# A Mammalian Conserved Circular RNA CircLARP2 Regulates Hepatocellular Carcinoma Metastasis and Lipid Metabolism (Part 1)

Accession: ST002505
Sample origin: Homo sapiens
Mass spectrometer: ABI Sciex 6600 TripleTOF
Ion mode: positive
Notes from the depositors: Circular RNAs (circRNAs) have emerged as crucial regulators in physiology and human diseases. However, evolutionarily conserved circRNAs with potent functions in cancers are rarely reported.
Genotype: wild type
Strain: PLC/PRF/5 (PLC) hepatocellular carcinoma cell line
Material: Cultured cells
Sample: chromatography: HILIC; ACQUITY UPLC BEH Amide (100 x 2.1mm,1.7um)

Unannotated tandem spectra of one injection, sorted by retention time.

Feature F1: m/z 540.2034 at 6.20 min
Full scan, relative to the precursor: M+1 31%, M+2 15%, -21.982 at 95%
Product m/z & rel_int \\
104.1098 & 736 \\
105.0972 & 147 \\
105.1072 & 294 \\
223.0275 & 442 \\
280.0850 & 589 \\
281.0948 & 939 \\
282.0993 & 999 \\
283.0915 & 852 \\
522.2158 & 294 \\
540.2032 & 294 \\

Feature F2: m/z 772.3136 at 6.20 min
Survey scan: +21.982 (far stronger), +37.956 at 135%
Product m/z & rel_int \\
258.1077 & 179 \\
515.2101 & 999 \\

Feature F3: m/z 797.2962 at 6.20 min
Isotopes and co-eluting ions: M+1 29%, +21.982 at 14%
Product m/z & rel_int \\
280.0826 & 86 \\
280.0920 & 86 \\
281.0877 & 86 \\
281.1066 & 86 \\
282.0899 & 86 \\
515.1942 & 86 \\
538.1997 & 397 \\
539.2173 & 240 \\
540.1967 & 388 \\
797.2882 & 999 \\

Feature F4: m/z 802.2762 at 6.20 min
Product m/z & rel_int \\
280.0850 & 183 \\
296.0705 & 366 \\
297.0724 & 183 \\
486.0883 & 183 \\
537.1863 & 505 \\
545.1724 & 536 \\
545.1954 & 455 \\
553.1746 & 819 \\
794.2874 & 583 \\
802.2796 & 999 \\

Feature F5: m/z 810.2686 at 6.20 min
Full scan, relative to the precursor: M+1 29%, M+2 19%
Product m/z & rel_int \\
104.1055 & 46 \\
296.0633 & 530 \\
361.2020 & 25 \\
553.1779 & 999 \\
810.2678 & 433 \\

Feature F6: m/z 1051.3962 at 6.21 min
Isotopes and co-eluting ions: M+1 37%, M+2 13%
Product m/z & rel_int \\
537.1863 & 23 \\
794.2953 & 556 \\
1051.4067 & 999 \\

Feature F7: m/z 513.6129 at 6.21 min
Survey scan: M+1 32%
Product m/z & rel_int \\
100.0186 & 999 \\
104.1027 & 999 \\
146.0255 & 999 \\
258.1032 & 999 \\

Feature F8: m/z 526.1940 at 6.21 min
Product m/z & rel_int \\
86.0907 & 88 \\
104.1070 & 442 \\
133.0857 & 177 \\
221.0279 & 88 \\
258.1032 & 999 \\
258.1303 & 177 \\
280.0804 & 440 \\
434.0909 & 88 \\
515.1879 & 88 \\
515.2230 & 88 \\

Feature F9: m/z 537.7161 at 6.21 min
Product m/z & rel_int \\
86.0959 & 24 \\
104.1070 & 179 \\
221.0195 & 161 \\
280.0921 & 999 \\
281.0949 & 67 \\

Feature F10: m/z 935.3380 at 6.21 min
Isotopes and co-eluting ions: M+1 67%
Product m/z & rel_int \\
361.2101 & 139 \\
537.1898 & 139 \\
678.1806 & 139 \\
678.2026 & 416 \\
678.2574 & 999 \\
678.2941 & 139 \\
713.2147 & 139 \\
794.2679 & 139 \\
794.3114 & 416 \\
935.3426 & 689 \\

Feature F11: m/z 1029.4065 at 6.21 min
Product m/z & rel_int \\
104.1055 & 51 \\
258.1122 & 26 \\
361.2208 & 26 \\
515.2166 & 999 \\
772.2059 & 26 \\
772.3113 & 730 \\
772.3934 & 26 \\
1026.1985 & 51 \\

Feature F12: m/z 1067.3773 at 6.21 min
Product m/z & rel_int \\
515.2039 & 57 \\
515.2230 & 57 \\
553.1648 & 143 \\
772.2762 & 29 \\
772.3309 & 29 \\
810.2521 & 867 \\
810.4001 & 29 \\
1029.3926 & 86 \\
1029.4467 & 29 \\
1067.3785 & 999 \\

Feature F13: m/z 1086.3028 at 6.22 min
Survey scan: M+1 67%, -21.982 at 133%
Product m/z & rel_int \\
537.1832 & 200 \\
794.3273 & 200 \\
794.4025 & 200 \\
795.3058 & 200 \\
810.2401 & 200 \\
810.2601 & 200 \\
829.1852 & 999 \\
829.2176 & 600 \\
1067.3326 & 200 \\
1067.4015 & 400 \\

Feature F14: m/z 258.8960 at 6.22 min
Product m/z & rel_int \\
60.0828 & 81 \\
61.0858 & 65 \\
86.0985 & 111 \\
87.1015 & 198 \\
104.1084 & 664 \\
105.1116 & 999 \\
125.0014 & 378 \\
126.0058 & 139 \\
184.0778 & 61 \\
185.0820 & 89 \\

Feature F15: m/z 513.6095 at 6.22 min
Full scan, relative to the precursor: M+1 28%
Product m/z & rel_int \\
104.1084 & 500 \\
256.0799 & 500 \\
258.1100 & 999 \\
280.1039 & 500 \\

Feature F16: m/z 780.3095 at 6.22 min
Product m/z & rel_int \\
280.0898 & 500 \\
523.1444 & 250 \\
523.1733 & 999 \\
523.2151 & 999 \\
523.2537 & 250 \\
537.1735 & 250 \\
537.2028 & 250 \\
780.3141 & 750 \\

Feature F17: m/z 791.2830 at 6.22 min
Product m/z & rel_int \\
515.2007 & 201 \\
534.1586 & 401 \\
534.7076 & 201 \\
662.7206 & 798 \\
662.7496 & 401 \\
662.7677 & 999 \\
663.2055 & 201 \\
663.2417 & 401 \\

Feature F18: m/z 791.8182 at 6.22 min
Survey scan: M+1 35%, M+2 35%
Product m/z & rel_int \\
515.2198 & 250 \\
534.1683 & 500 \\
534.1780 & 250 \\
534.1976 & 500 \\
534.6881 & 500 \\
537.1898 & 250 \\
537.2125 & 250 \\
662.7351 & 999 \\
663.2381 & 749 \\
663.2598 & 999 \\

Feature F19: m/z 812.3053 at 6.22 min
Product m/z & rel_int \\
280.0757 & 32 \\
296.0803 & 189 \\
297.0652 & 97 \\
298.0663 & 442 \\
361.1941 & 65 \\
361.2101 & 65 \\
553.1417 & 97 \\
553.1648 & 129 \\
554.1832 & 190 \\
555.1761 & 999 \\

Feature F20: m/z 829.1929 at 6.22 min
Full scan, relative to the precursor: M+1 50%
Product m/z & rel_int \\
280.0921 & 500 \\
537.2061 & 999 \\
538.1966 & 500 \\
553.1648 & 500 \\
555.1429 & 500 \\
572.0831 & 999 \\
572.1201 & 500 \\
794.2758 & 500 \\

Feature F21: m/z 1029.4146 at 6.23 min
Product m/z & rel_int \\
361.1967 & 25 \\
515.2134 & 999 \\
772.3035 & 891 \\
772.3817 & 97 \\
795.2781 & 25 \\
1029.4197 & 886 \\

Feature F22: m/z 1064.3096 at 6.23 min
Product m/z & rel_int \\
515.2039 & 47 \\
537.1995 & 93 \\
772.2645 & 47 \\
772.3231 & 93 \\
794.3035 & 47 \\
802.2202 & 47 \\
807.1950 & 93 \\
807.2309 & 186 \\
1029.4377 & 93 \\
1064.3185 & 999 \\

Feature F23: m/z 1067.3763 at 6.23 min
Product m/z & rel_int \\
296.0561 & 24 \\
537.1735 & 24 \\
553.1681 & 95 \\
553.1846 & 47 \\
553.2078 & 24 \\
794.2837 & 24 \\
807.7261 & 47 \\
810.2560 & 671 \\
1064.3276 & 47 \\
1067.3785 & 999 \\

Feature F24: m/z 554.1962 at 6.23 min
Product m/z & rel_int \\
86.0985 & 71 \\
104.1042 & 253 \\
105.1131 & 94 \\
236.9981 & 173 \\
237.9986 & 94 \\
280.0946 & 47 \\
296.0684 & 999 \\
296.1433 & 24 \\
297.0702 & 980 \\
351.2172 & 24 \\

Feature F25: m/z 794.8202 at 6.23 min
Product m/z & rel_int \\
104.1085 & 162 \\
221.0238 & 57 \\
280.0876 & 404 \\
281.0974 & 20 \\
361.2023 & 34 \\
537.1998 & 999 \\
538.2067 & 262 \\

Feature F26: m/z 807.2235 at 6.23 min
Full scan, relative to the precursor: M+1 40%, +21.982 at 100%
Product m/z & rel_int \\
280.0899 & 436 \\
537.1933 & 815 \\
537.2128 & 433 \\
537.2389 & 327 \\
538.2067 & 327 \\
550.1254 & 545 \\
794.2842 & 436 \\
795.2825 & 838 \\
795.3300 & 436 \\
807.2314 & 999 \\

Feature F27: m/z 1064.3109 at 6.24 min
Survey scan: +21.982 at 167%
Product m/z & rel_int \\
258.1056 & 200 \\
537.1835 & 200 \\
763.2278 & 200 \\
794.2723 & 200 \\
802.2246 & 200 \\
807.2034 & 799 \\
807.2354 & 999 \\
807.2913 & 400 \\
1020.3644 & 200 \\
1061.0713 & 200 \\

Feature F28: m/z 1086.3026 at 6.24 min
Product m/z & rel_int \\
537.1868 & 200 \\
794.2524 & 200 \\
796.3013 & 400 \\
829.1492 & 200 \\
829.1897 & 999 \\
829.2383 & 999 \\
829.2585 & 400 \\
1082.8837 & 200 \\

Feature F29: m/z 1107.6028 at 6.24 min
Product m/z & rel_int \\
361.2023 & 999 \\
794.2485 & 999 \\
1086.3268 & 999 \\
1086.3870 & 999 \\
1104.0913 & 999 \\

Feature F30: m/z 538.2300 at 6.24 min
Product m/z & rel_int \\
86.0933 & 26 \\
104.1085 & 197 \\
105.1088 & 99 \\
221.0197 & 245 \\
222.0257 & 70 \\
280.0923 & 999 \\
281.0927 & 787 \\

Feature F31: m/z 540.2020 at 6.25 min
Product m/z & rel_int \\
104.1085 & 513 \\
104.1142 & 257 \\
105.1102 & 257 \\
221.0217 & 429 \\
223.0235 & 172 \\
280.0852 & 999 \\
281.0856 & 752 \\
282.1019 & 521 \\
283.0941 & 429 \\
283.1177 & 257 \\

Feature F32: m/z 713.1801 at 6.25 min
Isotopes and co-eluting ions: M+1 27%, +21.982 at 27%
Product m/z & rel_int \\
104.1013 & 137 \\
104.1085 & 275 \\
280.0923 & 343 \\
296.0490 & 137 \\
296.0684 & 343 \\
361.1916 & 137 \\
456.0599 & 368 \\
456.0929 & 275 \\
537.1868 & 206 \\
713.1851 & 999 \\

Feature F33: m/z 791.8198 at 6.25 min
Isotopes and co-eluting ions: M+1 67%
Product m/z & rel_int \\
280.0946 & 999 \\
516.1902 & 500 \\
534.1913 & 500 \\
534.6819 & 999 \\
537.1933 & 500 \\
606.5405 & 500 \\
662.7102 & 500 \\
663.1841 & 500 \\
663.2312 & 500 \\
713.1888 & 500 \\

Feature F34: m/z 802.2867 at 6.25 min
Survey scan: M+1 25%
Product m/z & rel_int \\
104.1085 & 161 \\
280.0970 & 161 \\
296.0587 & 242 \\
486.1259 & 161 \\
537.1770 & 242 \\
537.1901 & 242 \\
545.1500 & 401 \\
553.1684 & 242 \\
794.3000 & 322 \\
802.2922 & 999 \\

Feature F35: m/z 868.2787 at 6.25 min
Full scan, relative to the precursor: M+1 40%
Product m/z & rel_int \\
104.0984 & 52 \\
104.1070 & 52 \\
258.0988 & 52 \\
280.0970 & 158 \\
296.0587 & 105 \\
537.1770 & 210 \\
611.1764 & 261 \\
611.2042 & 105 \\
611.2077 & 105 \\
868.2834 & 999 \\

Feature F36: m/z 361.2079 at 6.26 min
Product m/z & rel_int \\
60.0828 & 45 \\
104.1055 & 999 \\

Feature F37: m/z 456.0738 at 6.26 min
Product m/z & rel_int \\
86.0933 & 136 \\
104.1055 & 515 \\
221.0154 & 617 \\
280.0945 & 999 \\

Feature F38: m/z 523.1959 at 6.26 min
Product m/z & rel_int \\
86.0907 & 105 \\
104.0984 & 105 \\
104.1098 & 210 \\
240.1081 & 210 \\
266.0835 & 315 \\
266.1019 & 315 \\
280.0851 & 210 \\
310.1220 & 999 \\
464.1194 & 524 \\
464.1467 & 210 \\

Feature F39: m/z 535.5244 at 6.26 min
Product m/z & rel_int \\
221.0195 & 999 \\
278.0709 & 999 \\
280.0710 & 999 \\
280.0992 & 999 \\

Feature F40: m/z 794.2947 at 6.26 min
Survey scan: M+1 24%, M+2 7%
Product m/z & rel_int \\
104.1070 & 26 \\
280.0921 & 100 \\
537.1930 & 856 \\
794.2995 & 999 \\

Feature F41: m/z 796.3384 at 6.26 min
Product m/z & rel_int \\
104.1084 & 171 \\
105.1073 & 36 \\
280.0851 & 254 \\
281.0901 & 80 \\
282.0923 & 64 \\
363.2186 & 48 \\
537.1962 & 601 \\
538.1803 & 390 \\
539.1913 & 999 \\
794.2995 & 325 \\

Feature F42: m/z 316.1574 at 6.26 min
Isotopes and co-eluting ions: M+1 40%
Product m/z & rel_int \\
86.0920 & 27 \\
104.1070 & 999 \\
124.9983 & 115 \\
184.0759 & 41 \\
258.1077 & 106 \\

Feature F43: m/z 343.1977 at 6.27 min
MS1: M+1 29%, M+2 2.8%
Product m/z & rel_int \\
71.0714 & 140 \\
86.0959 & 999 \\
104.1041 & 28 \\

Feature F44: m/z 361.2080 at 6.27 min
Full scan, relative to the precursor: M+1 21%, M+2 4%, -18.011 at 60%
Product m/z & rel_int \\
60.0795 & 50 \\
104.1084 & 999 \\

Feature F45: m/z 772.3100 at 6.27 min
Product m/z & rel_int \\
258.1055 & 162 \\
515.2103 & 999 \\

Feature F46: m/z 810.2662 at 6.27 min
Product m/z & rel_int \\
104.1084 & 25 \\
237.0023 & 33 \\
296.0658 & 650 \\
361.2021 & 33 \\
551.4409 & 25 \\
553.1747 & 999 \\

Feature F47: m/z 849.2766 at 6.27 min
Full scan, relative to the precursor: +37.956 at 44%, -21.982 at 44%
Product m/z & rel_int \\
104.0998 & 42 \\
258.1122 & 42 \\
280.1062 & 231 \\
296.0440 & 42 \\
296.0658 & 42 \\
537.1637 & 127 \\
537.1995 & 169 \\
553.1681 & 127 \\
592.1843 & 210 \\
849.2786 & 999 \\

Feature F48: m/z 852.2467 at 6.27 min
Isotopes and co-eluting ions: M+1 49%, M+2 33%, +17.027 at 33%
Product m/z & rel_int \\
104.1027 & 151 \\
280.0780 & 454 \\
537.1898 & 303 \\
537.2288 & 303 \\
595.1699 & 825 \\
595.1802 & 602 \\
713.1696 & 303 \\
802.2361 & 454 \\
802.2918 & 303 \\
852.2419 & 999 \\

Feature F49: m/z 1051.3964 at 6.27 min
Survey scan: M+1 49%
Product m/z & rel_int \\
280.0874 & 12 \\
537.1832 & 24 \\
537.2028 & 24 \\
794.3035 & 508 \\
1048.1198 & 12 \\
1048.1379 & 12 \\
1051.3933 & 999 \\

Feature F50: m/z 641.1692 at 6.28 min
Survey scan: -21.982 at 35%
Product m/z & rel_int \\
86.0947 & 177 \\
104.0985 & 118 \\
280.0689 & 118 \\
280.0901 & 426 \\
324.9858 & 177 \\
325.0010 & 118 \\
384.0643 & 999 \\
486.0921 & 236 \\
486.1138 & 177 \\
545.1797 & 425 \\

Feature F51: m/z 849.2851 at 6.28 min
Product m/z & rel_int \\
104.1114 & 63 \\
258.1148 & 63 \\
280.0807 & 127 \\
280.0948 & 253 \\
361.2212 & 190 \\
537.1805 & 317 \\
537.2098 & 190 \\
592.1507 & 127 \\
592.1951 & 317 \\
849.2836 & 999 \\

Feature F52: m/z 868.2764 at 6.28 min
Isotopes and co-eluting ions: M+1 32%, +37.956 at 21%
Product m/z & rel_int \\
104.1028 & 104 \\
280.0877 & 104 \\
280.1065 & 52 \\
296.0588 & 104 \\
354.0753 & 52 \\
537.1773 & 207 \\
537.2033 & 104 \\
545.1502 & 52 \\
611.1454 & 206 \\
868.2879 & 999 \\

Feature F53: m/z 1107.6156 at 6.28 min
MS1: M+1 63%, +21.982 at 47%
Product m/z & rel_int \\
104.0999 & 20 \\
614.1714 & 20 \\
850.2626 & 40 \\
850.3241 & 20 \\
871.2967 & 20 \\
1104.1432 & 20 \\
1107.6152 & 999 \\

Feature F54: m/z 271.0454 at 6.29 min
Product m/z & rel_int \\
70.0598 & 500 \\
88.0392 & 999 \\
100.0187 & 500 \\
116.0114 & 500 \\
146.0325 & 999 \\
184.0112 & 999 \\
203.0419 & 500 \\
203.0539 & 500 \\

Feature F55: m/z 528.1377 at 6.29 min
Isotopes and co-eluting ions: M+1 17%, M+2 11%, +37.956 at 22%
Product m/z & rel_int \\
104.1042 & 85 \\
221.0156 & 107 \\
258.1103 & 64 \\
279.2182 & 21 \\
279.2370 & 21 \\
280.0995 & 999 \\
528.1387 & 21 \\

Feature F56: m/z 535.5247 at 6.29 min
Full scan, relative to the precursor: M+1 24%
Product m/z & rel_int \\
104.1071 & 500 \\
278.1110 & 500 \\
280.0995 & 999 \\

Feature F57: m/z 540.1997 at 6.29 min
Product m/z & rel_int \\
104.1071 & 372 \\
105.1045 & 124 \\
221.0156 & 248 \\
223.0215 & 248 \\
280.0877 & 999 \\
280.0995 & 372 \\
281.0975 & 620 \\
282.0950 & 620 \\
282.1162 & 248 \\
283.0990 & 372 \\

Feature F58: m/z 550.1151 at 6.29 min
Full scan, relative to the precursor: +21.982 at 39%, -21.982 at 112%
Product m/z & rel_int \\
72.0760 & 41 \\
104.1071 & 166 \\
112.0470 & 41 \\
221.0177 & 247 \\
221.0344 & 41 \\
249.0280 & 41 \\
258.1035 & 234 \\
280.0877 & 999 \\
506.1479 & 124 \\
550.1224 & 124 \\

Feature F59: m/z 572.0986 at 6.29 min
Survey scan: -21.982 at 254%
Product m/z & rel_int \\
86.0986 & 48 \\
104.0985 & 97 \\
221.0072 & 48 \\
221.0177 & 97 \\
221.0239 & 97 \\
258.1125 & 48 \\
280.0948 & 999 \\
307.0245 & 48 \\
314.9891 & 48 \\
513.0346 & 48 \\

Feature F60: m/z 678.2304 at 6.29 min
Product m/z & rel_int \\
104.1057 & 312 \\
280.0854 & 624 \\
280.1112 & 156 \\
296.0516 & 156 \\
361.2105 & 156 \\
421.0048 & 156 \\
421.1230 & 624 \\
537.1675 & 312 \\
537.1903 & 999 \\
678.2399 & 624 \\

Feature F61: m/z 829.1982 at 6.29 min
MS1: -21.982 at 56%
Product m/z & rel_int \\
104.1128 & 83 \\
258.1057 & 28 \\
280.0807 & 111 \\
281.0975 & 28 \\
537.1675 & 56 \\
537.1935 & 83 \\
537.2359 & 56 \\
572.0500 & 28 \\
572.1005 & 111 \\
829.1860 & 999 \\

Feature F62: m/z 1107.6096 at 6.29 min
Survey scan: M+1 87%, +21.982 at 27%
Product m/z & rel_int \\
280.0995 & 47 \\
829.2023 & 47 \\
1104.1759 & 24 \\
1107.6106 & 999 \\

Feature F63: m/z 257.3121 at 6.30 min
Product m/z & rel_int \\
86.0906 & 333 \\
104.1098 & 666 \\
104.1155 & 333 \\
110.0655 & 666 \\
110.0743 & 999 \\
112.1108 & 666 \\
124.9966 & 666 \\
125.0076 & 333 \\

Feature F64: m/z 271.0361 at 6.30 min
Product m/z & rel_int \\
117.1035 & 999 \\
124.0323 & 999 \\
153.0619 & 999 \\
184.0071 & 999 \\
225.1225 & 999 \\

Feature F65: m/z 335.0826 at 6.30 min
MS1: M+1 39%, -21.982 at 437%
Product m/z & rel_int \\
189.0835 & 333 \\
206.0380 & 666 \\
241.0604 & 333 \\
290.0732 & 999 \\

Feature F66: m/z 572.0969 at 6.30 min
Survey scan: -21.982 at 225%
Product m/z & rel_int \\
104.1055 & 252 \\
221.0152 & 168 \\
221.0257 & 168 \\
280.0919 & 999 \\
429.2267 & 84 \\
461.0485 & 168 \\
572.1028 & 168 \\

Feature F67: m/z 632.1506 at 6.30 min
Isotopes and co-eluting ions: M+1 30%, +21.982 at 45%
Product m/z & rel_int \\
104.1069 & 112 \\
130.0426 & 56 \\
151.9807 & 56 \\
258.1098 & 361 \\
280.0966 & 362 \\
295.0799 & 169 \\
298.0613 & 837 \\
375.1956 & 447 \\
473.1141 & 999 \\
632.1478 & 169 \\

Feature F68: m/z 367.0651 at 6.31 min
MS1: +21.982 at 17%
Product m/z & rel_int \\
138.9740 & 56 \\
150.9828 & 93 \\
165.9854 & 74 \\
168.0065 & 999 \\
178.9867 & 37 \\
205.0710 & 37 \\
233.0298 & 37 \\
233.0469 & 56 \\
250.0664 & 134 \\
321.0529 & 56 \\

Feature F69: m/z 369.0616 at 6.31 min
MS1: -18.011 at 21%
Product m/z & rel_int \\
59.0568 & 77 \\
83.0628 & 77 \\
167.9810 & 116 \\
167.9955 & 116 \\
169.0170 & 77 \\
170.0032 & 999 \\
235.0268 & 77 \\
252.0525 & 77 \\
252.0637 & 77 \\
279.0581 & 116 \\

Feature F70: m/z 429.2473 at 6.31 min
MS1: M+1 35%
Product m/z & rel_int \\
46.0601 & 333 \\
46.0678 & 333 \\
70.0679 & 999 \\
112.0870 & 333 \\
115.0822 & 333 \\
116.0702 & 666 \\
255.1339 & 666 \\
314.1960 & 666 \\
332.1887 & 666 \\
342.1614 & 999 \\

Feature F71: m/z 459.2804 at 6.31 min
Product m/z & rel_int \\
84.0789 & 114 \\
104.0997 & 57 \\
104.1112 & 57 \\
189.1589 & 170 \\
219.0080 & 57 \\
223.0190 & 170 \\
245.1026 & 57 \\
271.1316 & 57 \\
279.0252 & 57 \\
459.2820 & 999 \\

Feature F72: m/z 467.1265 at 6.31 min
Product m/z & rel_int \\
86.0945 & 115 \\
104.1098 & 658 \\
203.0376 & 58 \\
221.0215 & 806 \\
280.0896 & 999 \\
287.0607 & 288 \\
335.0789 & 115 \\
335.1046 & 115 \\
377.0897 & 115 \\
408.0697 & 115 \\

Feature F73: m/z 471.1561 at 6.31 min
Product m/z & rel_int \\
86.0932 & 182 \\
104.1055 & 999 \\
198.9556 & 91 \\
198.9754 & 182 \\
214.0331 & 182 \\
214.0537 & 456 \\
214.0639 & 182 \\
221.0215 & 632 \\
280.0943 & 893 \\
317.0795 & 182 \\

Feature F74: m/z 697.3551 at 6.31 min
Product m/z & rel_int \\
104.1012 & 201 \\
258.1166 & 201 \\
280.0919 & 401 \\
282.0945 & 201 \\
296.0559 & 401 \\
326.1414 & 201 \\
541.9910 & 201 \\
632.2856 & 201 \\
664.9867 & 201 \\
697.3540 & 999 \\

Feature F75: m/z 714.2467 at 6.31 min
Product m/z & rel_int \\
104.1012 & 215 \\
280.0943 & 776 \\
456.0563 & 215 \\
456.0743 & 215 \\
457.1313 & 950 \\
457.1493 & 999 \\
537.1959 & 430 \\
537.2187 & 215 \\
545.1362 & 215 \\
545.1722 & 215 \\

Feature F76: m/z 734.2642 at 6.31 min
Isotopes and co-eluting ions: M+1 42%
Product m/z & rel_int \\
104.1069 & 396 \\
258.1031 & 132 \\
280.0731 & 132 \\
280.0919 & 659 \\
459.0411 & 132 \\
477.1573 & 264 \\
477.1819 & 264 \\
537.1894 & 999 \\
614.1461 & 132 \\
734.2667 & 528 \\

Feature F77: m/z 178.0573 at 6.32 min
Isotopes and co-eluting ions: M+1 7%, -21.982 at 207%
Product m/z & rel_int \\
133.0355 & 999 \\

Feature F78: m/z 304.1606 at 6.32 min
Product m/z & rel_int \\
60.0403 & 333 \\
70.0633 & 666 \\
112.0931 & 666 \\
116.0688 & 666 \\
130.0988 & 666 \\
158.0852 & 666 \\
158.0976 & 999 \\
175.1109 & 666 \\
185.0878 & 666 \\
210.0921 & 666 \\

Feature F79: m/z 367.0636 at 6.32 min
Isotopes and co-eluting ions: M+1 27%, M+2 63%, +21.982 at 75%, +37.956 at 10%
Product m/z & rel_int \\
150.9778 & 48 \\
165.9837 & 112 \\
168.0048 & 999 \\
233.0343 & 48 \\
235.0443 & 36 \\
250.0667 & 60 \\
260.0508 & 48 \\
262.0647 & 110 \\
277.0643 & 48 \\
323.0783 & 36 \\

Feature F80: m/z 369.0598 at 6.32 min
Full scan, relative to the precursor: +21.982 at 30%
Product m/z & rel_int \\
140.9808 & 75 \\
152.9803 & 75 \\
167.9811 & 186 \\
168.0012 & 75 \\
169.9978 & 999 \\
252.0506 & 149 \\
252.0706 & 112 \\
262.0328 & 75 \\
264.0544 & 149 \\
325.0667 & 149 \\

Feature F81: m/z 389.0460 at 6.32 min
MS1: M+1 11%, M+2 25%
Product m/z & rel_int \\
187.9762 & 116 \\
189.9833 & 217 \\
207.9954 & 70 \\
233.9770 & 400 \\
235.9953 & 999 \\
250.9964 & 70 \\
251.0053 & 179 \\
251.9970 & 70 \\
328.0402 & 70 \\
389.0509 & 710 \\

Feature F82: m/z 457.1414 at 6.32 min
Product m/z & rel_int \\
86.0946 & 57 \\
104.1056 & 385 \\
198.9776 & 90 \\
200.0414 & 104 \\
221.0134 & 622 \\
280.0852 & 999 \\
288.0595 & 43 \\

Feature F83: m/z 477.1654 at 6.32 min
Product m/z & rel_int \\
86.0946 & 35 \\
104.1027 & 118 \\
221.0175 & 444 \\
280.0875 & 999 \\

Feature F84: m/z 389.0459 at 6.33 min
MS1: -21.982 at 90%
Product m/z & rel_int \\
187.9704 & 134 \\
189.9891 & 175 \\
207.9974 & 51 \\
233.9748 & 519 \\
235.9932 & 999 \\
250.9987 & 155 \\
299.0498 & 51 \\
328.0402 & 51 \\
345.0505 & 63 \\
389.0482 & 528 \\

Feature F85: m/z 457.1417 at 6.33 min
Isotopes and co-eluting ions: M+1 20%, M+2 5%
Product m/z & rel_int \\
86.0998 & 54 \\
104.1085 & 546 \\
198.9696 & 170 \\
200.0434 & 134 \\
221.0175 & 642 \\
280.0969 & 999 \\
457.1468 & 107 \\

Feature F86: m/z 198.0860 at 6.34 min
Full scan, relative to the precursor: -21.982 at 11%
Product m/z & rel_int \\
53.0393 & 154 \\
69.0331 & 103 \\
81.0339 & 999 \\
85.0209 & 51 \\
85.0300 & 154 \\
96.0562 & 51 \\
99.0442 & 51 \\
109.0315 & 257 \\
153.0619 & 257 \\

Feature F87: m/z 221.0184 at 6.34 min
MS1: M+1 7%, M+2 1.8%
Product m/z & rel_int \\
40.9597 & 999 \\
44.0484 & 333 \\
132.0421 & 333 \\

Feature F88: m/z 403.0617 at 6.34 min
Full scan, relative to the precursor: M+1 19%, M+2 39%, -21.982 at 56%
Product m/z & rel_int \\
187.9702 & 201 \\
189.9812 & 134 \\
233.9789 & 375 \\
235.9908 & 758 \\
247.9931 & 638 \\
250.0020 & 999 \\
250.9962 & 242 \\
357.0583 & 134 \\
359.0685 & 134 \\
403.0664 & 798 \\

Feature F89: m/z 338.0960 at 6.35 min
Product m/z & rel_int \\
41.0371 & 34 \\
83.0833 & 34 \\
86.0932 & 101 \\
104.1040 & 67 \\
146.9780 & 999 \\
155.0275 & 67 \\
165.0615 & 67 \\
221.0194 & 101 \\
279.0229 & 67 \\
280.1108 & 67 \\

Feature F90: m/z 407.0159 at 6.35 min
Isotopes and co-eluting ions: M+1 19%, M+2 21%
Product m/z & rel_int \\
40.9615 & 115 \\
104.1055 & 173 \\
205.9473 & 115 \\
207.9587 & 173 \\
251.9366 & 173 \\
251.9544 & 289 \\
253.9704 & 999 \\
253.9927 & 228 \\
280.0896 & 231 \\
407.0172 & 563 \\

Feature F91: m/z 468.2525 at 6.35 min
Product m/z & rel_int \\
250.1243 & 269 \\
250.1376 & 201 \\
280.0873 & 201 \\
281.0924 & 269 \\
281.1065 & 269 \\
355.1596 & 201 \\
409.0809 & 201 \\
424.1268 & 201 \\
438.2433 & 269 \\
468.2455 & 999 \\

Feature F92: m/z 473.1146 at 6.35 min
Product m/z & rel_int \\
86.0932 & 138 \\
104.1069 & 585 \\
105.1115 & 69 \\
129.1068 & 69 \\
216.0071 & 138 \\
221.0069 & 138 \\
236.9848 & 344 \\
280.0943 & 454 \\
296.0632 & 999 \\
473.1142 & 138 \\

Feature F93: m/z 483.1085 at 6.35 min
Product m/z & rel_int \\
70.0667 & 80 \\
104.1069 & 321 \\
216.0051 & 80 \\
221.0257 & 80 \\
236.9784 & 80 \\
236.9957 & 241 \\
280.0920 & 161 \\
296.0681 & 999 \\
296.0801 & 161 \\
483.1124 & 989 \\

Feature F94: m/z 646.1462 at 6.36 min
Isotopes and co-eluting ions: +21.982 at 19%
Product m/z & rel_int \\
104.1084 & 122 \\
169.1285 & 44 \\
197.1362 & 89 \\
280.0896 & 120 \\
280.1014 & 280 \\
387.9870 & 143 \\
389.0478 & 163 \\
491.0766 & 999 \\
548.2773 & 67 \\
646.1520 & 229 \\

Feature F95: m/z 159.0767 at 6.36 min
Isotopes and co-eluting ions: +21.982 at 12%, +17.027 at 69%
Product m/z & rel_int \\
56.0466 & 250 \\
66.0321 & 250 \\
70.0609 & 999 \\
81.0441 & 500 \\
82.0568 & 749 \\
83.0603 & 749 \\
83.0655 & 749 \\
93.0516 & 749 \\
110.0626 & 749 \\
110.0729 & 749 \\

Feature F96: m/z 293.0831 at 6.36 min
Product m/z & rel_int \\
203.0378 & 999 \\
203.0558 & 999 \\

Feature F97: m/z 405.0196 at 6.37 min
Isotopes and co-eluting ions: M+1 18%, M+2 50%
Product m/z & rel_int \\
205.9636 & 141 \\
235.9716 & 288 \\
237.9833 & 278 \\
249.9534 & 346 \\
249.9889 & 140 \\
251.9724 & 999 \\
252.0059 & 324 \\
266.9806 & 141 \\
266.9944 & 113 \\
405.0242 & 586 \\

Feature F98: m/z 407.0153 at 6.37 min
Product m/z & rel_int \\
126.0563 & 133 \\
207.9508 & 133 \\
207.9630 & 199 \\
221.0196 & 133 \\
239.9906 & 133 \\
251.9368 & 265 \\
253.9728 & 999 \\
254.0041 & 262 \\
268.9681 & 199 \\
268.9773 & 133 \\

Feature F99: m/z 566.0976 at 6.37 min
Product m/z & rel_int \\
70.0621 & 29 \\
200.0335 & 58 \\
233.9855 & 29 \\
250.9964 & 29 \\
275.9964 & 58 \\
280.0875 & 58 \\
280.1016 & 58 \\
367.0477 & 29 \\
389.0398 & 999 \\
411.0304 & 279 \\

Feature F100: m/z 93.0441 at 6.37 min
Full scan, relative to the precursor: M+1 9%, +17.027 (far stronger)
Product m/z & rel_int \\
66.0332 & 999 \\
93.0434 & 999 \\

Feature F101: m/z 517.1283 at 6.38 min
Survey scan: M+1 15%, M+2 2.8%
Product m/z & rel_int \\
104.1056 & 200 \\
221.0154 & 218 \\
260.0281 & 29 \\
280.0945 & 999 \\
517.1259 & 57 \\

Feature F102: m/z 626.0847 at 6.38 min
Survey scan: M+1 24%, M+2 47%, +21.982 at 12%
Product m/z & rel_int \\
280.0898 & 40 \\
295.0391 & 27 \\
353.9269 & 27 \\
389.0509 & 627 \\
409.9656 & 999 \\
449.0259 & 27 \\
471.0262 & 406 \\
564.9933 & 40 \\
565.0301 & 40 \\
626.0790 & 461 \\

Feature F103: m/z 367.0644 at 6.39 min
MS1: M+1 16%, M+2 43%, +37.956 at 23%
Product m/z & rel_int \\
150.9760 & 32 \\
165.9945 & 91 \\
168.0047 & 999 \\
170.0161 & 49 \\
178.9868 & 48 \\
233.0363 & 59 \\
250.0621 & 145 \\
262.0645 & 61 \\
277.0688 & 69 \\
321.0581 & 33 \\

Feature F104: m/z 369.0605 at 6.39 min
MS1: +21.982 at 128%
Product m/z & rel_int \\
140.9757 & 56 \\
152.9716 & 42 \\
167.9810 & 70 \\
168.0029 & 70 \\
168.0175 & 42 \\
169.9996 & 999 \\
252.0504 & 70 \\
264.0496 & 107 \\
264.0656 & 56 \\
325.0614 & 70 \\

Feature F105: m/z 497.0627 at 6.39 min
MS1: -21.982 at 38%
Product m/z & rel_int \\
167.9774 & 70 \\
198.9735 & 186 \\
242.0062 & 42 \\
260.0234 & 999 \\
361.9770 & 28 \\
435.9930 & 42 \\
436.0135 & 56 \\
436.0312 & 28 \\
497.0582 & 107 \\

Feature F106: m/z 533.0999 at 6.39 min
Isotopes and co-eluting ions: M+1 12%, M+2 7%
Product m/z & rel_int \\
86.0959 & 29 \\
104.1055 & 726 \\
159.0725 & 29 \\
198.9675 & 29 \\
221.0216 & 198 \\
237.0001 & 147 \\
260.0098 & 29 \\
260.0280 & 29 \\
280.0874 & 418 \\
296.0730 & 999 \\

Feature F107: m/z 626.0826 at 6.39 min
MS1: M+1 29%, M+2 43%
Product m/z & rel_int \\
104.1070 & 58 \\
280.0803 & 77 \\
280.0991 & 58 \\
295.0269 & 39 \\
353.9453 & 39 \\
389.0507 & 778 \\
409.9655 & 999 \\
471.0168 & 519 \\
565.0232 & 58 \\
626.0894 & 558 \\

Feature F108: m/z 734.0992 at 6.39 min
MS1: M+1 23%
Product m/z & rel_int \\
198.9715 & 10 \\
260.0211 & 44 \\
497.0645 & 385 \\
673.0414 & 31 \\
673.0633 & 34 \\
731.8207 & 13 \\
734.1033 & 999 \\

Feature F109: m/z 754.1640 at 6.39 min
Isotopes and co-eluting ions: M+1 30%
Product m/z & rel_int \\
104.1041 & 84 \\
221.0070 & 60 \\
279.2320 & 30 \\
280.0897 & 763 \\
497.0519 & 60 \\
517.1289 & 243 \\
734.0842 & 45 \\
734.1147 & 45 \\
751.8141 & 45 \\
754.1701 & 999 \\

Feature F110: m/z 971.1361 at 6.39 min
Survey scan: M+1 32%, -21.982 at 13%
Product m/z & rel_int \\
497.0770 & 7 \\
734.1071 & 49 \\
971.1428 & 999 \\

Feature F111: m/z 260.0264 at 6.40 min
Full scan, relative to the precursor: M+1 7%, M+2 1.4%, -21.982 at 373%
Product m/z & rel_int \\
62.9827 & 129 \\
86.0985 & 292 \\
104.1098 & 999 \\
105.1073 & 172 \\
106.1080 & 460 \\
124.9354 & 448 \\
124.9967 & 172 \\
127.0031 & 172 \\
167.9756 & 714 \\
198.9715 & 852 \\

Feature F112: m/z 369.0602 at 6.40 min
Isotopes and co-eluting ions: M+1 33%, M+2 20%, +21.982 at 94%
Product m/z & rel_int \\
152.9716 & 87 \\
152.9820 & 87 \\
167.9829 & 121 \\
169.9959 & 999 \\
180.9851 & 70 \\
198.0014 & 52 \\
252.0593 & 87 \\
264.0496 & 132 \\
279.0606 & 97 \\
323.0504 & 70 \\

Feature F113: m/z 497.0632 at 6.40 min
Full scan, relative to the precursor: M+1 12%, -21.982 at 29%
Product m/z & rel_int \\
167.9829 & 107 \\
185.9931 & 24 \\
198.9735 & 241 \\
242.0106 & 35 \\
260.0257 & 999 \\
436.0282 & 52 \\

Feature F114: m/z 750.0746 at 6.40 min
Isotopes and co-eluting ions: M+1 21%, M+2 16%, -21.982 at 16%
Product m/z & rel_int \\
260.0166 & 23 \\
276.0033 & 110 \\
451.9934 & 11 \\
497.0676 & 225 \\
513.0340 & 287 \\
689.0078 & 23 \\
734.0728 & 17 \\
734.0881 & 28 \\
747.7508 & 23 \\
750.0774 & 999 \\

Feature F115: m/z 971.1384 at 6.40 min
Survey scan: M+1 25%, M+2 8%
Product m/z & rel_int \\
734.0957 & 30 \\
971.1384 & 999 \\

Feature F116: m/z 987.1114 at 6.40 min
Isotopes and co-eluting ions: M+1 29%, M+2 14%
Product m/z & rel_int \\
497.0739 & 18 \\
513.0276 & 14 \\
513.0499 & 8 \\
734.0957 & 55 \\
750.0658 & 37 \\
750.1235 & 16 \\
926.0569 & 8 \\
971.0814 & 8 \\
971.1428 & 17 \\
987.1128 & 999 \\

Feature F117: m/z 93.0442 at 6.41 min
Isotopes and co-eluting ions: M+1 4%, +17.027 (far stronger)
Product m/z & rel_int \\
66.0378 & 999 \\
93.0448 & 749 \\

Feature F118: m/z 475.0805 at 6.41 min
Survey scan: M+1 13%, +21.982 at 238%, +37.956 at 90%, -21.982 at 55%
Product m/z & rel_int \\
167.9811 & 114 \\
198.9775 & 298 \\
242.0107 & 24 \\
260.0280 & 999 \\
